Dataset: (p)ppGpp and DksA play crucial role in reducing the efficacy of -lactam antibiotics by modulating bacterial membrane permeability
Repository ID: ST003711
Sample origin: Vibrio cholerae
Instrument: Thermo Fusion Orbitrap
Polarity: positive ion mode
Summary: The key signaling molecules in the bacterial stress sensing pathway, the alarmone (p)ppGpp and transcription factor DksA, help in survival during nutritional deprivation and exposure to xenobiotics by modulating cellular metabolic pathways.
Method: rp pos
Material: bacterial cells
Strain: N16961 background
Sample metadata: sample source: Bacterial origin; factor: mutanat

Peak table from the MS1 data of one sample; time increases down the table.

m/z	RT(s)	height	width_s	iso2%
617.5121	628	1.3e4	68	-
702.5074	628	1.3e4	20	-
723.5180	628	1.3e4	46	-
728.5226	628	9.2e3	18	-
312.3626	630	3.4e4	9	-
775.5486	630	1.3e4	64	-
256.1600	630	1.3e4	187	-
384.7462	630	1.3e4	50	-
281.0483	630	1.2e4	87	-
89.0599	630	8.6e3	20	-
175.9852	630	8.1e3	34	-
354.4096	632	3.1e4	9	-
337.2350	632	1.8e4	16	-
712.4892	632	1.7e4	20	-
416.3736	634	3.2e4	7	-
457.4364	634	2.9e4	11	-
391.7541	634	2.3e4	16	-
517.4206	634	2.1e4	11	-
425.3050	634	2.1e4	7	-
422.3032	634	1.9e4	9	-
536.6643	634	1.9e4	7	-
365.2662	634	1.5e4	7	-
471.4159	634	1.3e4	7	-
279.2321	634	1.2e4	36	-
287.2007	636	3.4e4	12	-
469.3289	636	2.6e4	16	-
698.4726	636	2.1e4	25	-
753.5236	636	1.3e4	27	-
202.0331	636	7.9e3	18	-
643.5276	636	7.6e3	14	-
766.5590	637	2.8e4	50	-
343.1932	637	2.7e4	7	-
592.4996	637	2.2e4	50	-
685.4362	637	1.9e4	20	-
312.2616	637	1.8e4	16	-
472.3970	637	1.6e4	14	-
563.4647	637	1.2e4	37	-
442.3010	637	1.2e4	69	-
733.5451	637	1.1e4	18	-
721.5765	637	1.1e4	30	-
558.4631	639	3.0e4	9	-
292.2847	639	2.6e4	80	-
330.2098	639	2.3e4	9	-
369.2314	639	2.1e4	7	-
559.5174	639	2.0e4	25	-
414.4307	639	1.8e4	14	-
447.2507	639	1.6e4	9	-
433.1557	639	1.6e4	7	-
353.2662	639	1.5e4	11	-
429.1619	639	1.4e4	9	-
417.2156	639	1.3e4	9	-
425.3623	639	1.2e4	36	-
392.2877	639	1.1e4	102	-
680.4837	639	1.1e4	27	-
431.2313	639	9.8e3	9	-
383.3145	639	9.8e3	11	-
663.4542	641	2.8e4	32	-
253.2165	641	2.2e4	7	-
722.1673	641	1.3e4	45	-
205.1951	641	1.3e4	23	-
383.3521	641	9.0e3	29	-
269.2115	641	8.0e3	25	-
758.5695	643	1.9e4	48	-
505.8586	643	1.8e4	7	-
515.1528	643	1.7e4	21	-
612.5569	643	1.2e4	61	-
383.1564	643	1.2e4	9	-
684.5621	643	8.5e3	7	-
656.5826	643	7.3e3	14	-
732.4554	644	2.0e4	18	-
688.2674	644	1.2e4	12	-
730.4739	644	8.9e3	11	-
699.4758	646	2.9e4	14	-
323.2193	646	2.5e4	7	-
683.7175	646	2.2e4	14	-
693.3158	646	2.2e4	14	-
715.9522	648	1.8e4	11	-
356.7327	648	1.3e4	9	-
401.3414	648	1.3e4	7	-
772.4430	648	1.2e4	16	-
759.5731	648	1.0e4	41	-
723.8195	648	7.8e3	11	-
715.5082	650	3.4e4	37	-
694.4563	650	2.5e4	14	-
788.4153	650	1.6e4	14	-
721.4805	650	1.2e4	14	-
200.2009	652	2.7e4	7	-
328.3211	652	1.0e4	7	-
701.9925	652	8.6e3	9	-
381.2977	652	8.1e3	11	-
688.7071	652	8.0e3	11	-
771.4867	653	2.7e4	7	-
414.3215	653	2.7e4	7	-
350.2666	653	2.6e4	7	-
438.7865	653	2.4e4	7	-
358.7011	653	1.7e4	14	-
482.8126	653	1.6e4	9	-
351.2506	653	1.2e4	14	-
403.1276	653	9.2e3	45	-
514.6511	655	3.1e4	13	-
573.3999	655	2.2e4	9	-
441.3211	655	1.9e4	7	-
485.3473	655	1.9e4	7	-
736.8420	655	1.1e4	32	-
678.5077	655	1.1e4	14	-
443.2979	655	9.0e3	7	-
104.9634	655	7.5e3	18	-
669.4466	657	2.2e4	48	-
708.5171	657	1.7e4	32	-
997.1602	657	9.7e3	20	-
383.3157	657	9.4e3	7	-
985.9026	657	7.8e3	18	-
344.2256	659	1.8e4	11	-
567.4986	659	1.3e4	34	-
373.7628	659	1.3e4	27	-
431.2311	659	1.1e4	13	-
443.1774	659	1.0e4	11	-
289.2163	659	8.7e3	9	-
995.0055	659	8.7e3	23	-
700.5984	659	7.3e3	18	-
186.0042	661	3.4e4	11	-
429.1986	661	2.7e4	13	-
445.1703	661	2.4e4	11	-
168.9800	661	2.0e4	100	-
369.7497	662	2.8e4	16	-
527.6585	662	2.1e4	7	-
723.4994	662	2.1e4	12	-
735.1909	662	1.3e4	18	-
339.2895	662	1.2e4	87	-
792.5743	662	9.4e3	14	-
785.4649	662	8.0e3	18	-
821.5285	664	2.0e4	14	-
242.2478	664	1.8e4	11	-
385.7245	664	1.6e4	23	-
721.8324	664	1.3e4	13	-
677.5825	664	1.3e4	14	-
326.3418	664	1.1e4	12	-
372.2932	666	3.1e4	21	-
235.2056	666	2.7e4	11	-
515.6586	666	2.4e4	9	-
534.4459	666	1.8e4	53	-
539.4015	666	1.6e4	27	-
560.4708	666	1.2e4	48	-
593.5138	666	1.2e4	34	-
422.2947	668	2.3e4	7	-
443.8075	668	1.9e4	12	-
451.4259	668	1.5e4	7	-
616.5000	668	1.4e4	23	-
539.3913	668	1.4e4	59	-
852.7473	668	1.2e4	7	-
257.1360	668	7.1e3	7	-
627.4673	669	3.1e4	7	-
737.5001	669	2.9e4	7	-
582.5090	669	2.7e4	46	-
722.9889	669	2.2e4	20	-
694.4789	669	2.1e4	7	-
781.5271	669	1.8e4	12	-
776.5728	669	1.8e4	12	-
671.4946	669	1.8e4	12	-
421.7944	669	1.5e4	9	-
584.4450	669	1.4e4	14	-
429.3725	669	1.2e4	7	-
399.7814	669	1.2e4	12	-
273.2213	669	1.0e4	32	-
680.4874	671	3.2e4	7	-
247.2057	671	2.5e4	7	-
587.4652	671	2.1e4	53	-
715.0001	671	1.0e4	9	-
653.5830	671	8.3e3	11	-
708.4730	673	3.1e4	39	-
313.1775	673	3.1e4	9	-
179.0703	673	2.5e4	14	-
528.6672	673	1.9e4	9	-
700.4829	673	9.2e3	29	-
74.0602	673	7.8e3	20	-
313.1987	673	6.9e3	21	-
283.2032	675	1.8e4	7	-
534.4354	675	1.2e4	52	-
691.6782	675	7.9e3	14	-
213.1849	675	6.2e3	9	-
690.7317	677	2.7e4	20	-
357.7452	677	1.4e4	34	-
452.5193	677	9.7e3	16	-
733.5208	677	8.9e3	7	-
690.3121	677	8.6e3	11	-
584.4368	678	2.8e4	7	-
540.4106	678	2.6e4	7	-
790.4306	678	1.3e4	27	-
403.7378	678	1.2e4	28	-
834.5495	678	1.1e4	12	-
496.3847	680	3.4e4	7	-
457.3137	680	3.2e4	7	-
452.3584	680	3.1e4	7	-
501.3398	680	2.9e4	9	-
507.2697	680	2.8e4	9	-
355.2820	680	2.5e4	11	-
641.4828	680	2.4e4	11	-
690.2761	680	2.3e4	11	-
751.5181	680	2.2e4	11	-
545.3659	680	2.0e4	7	-
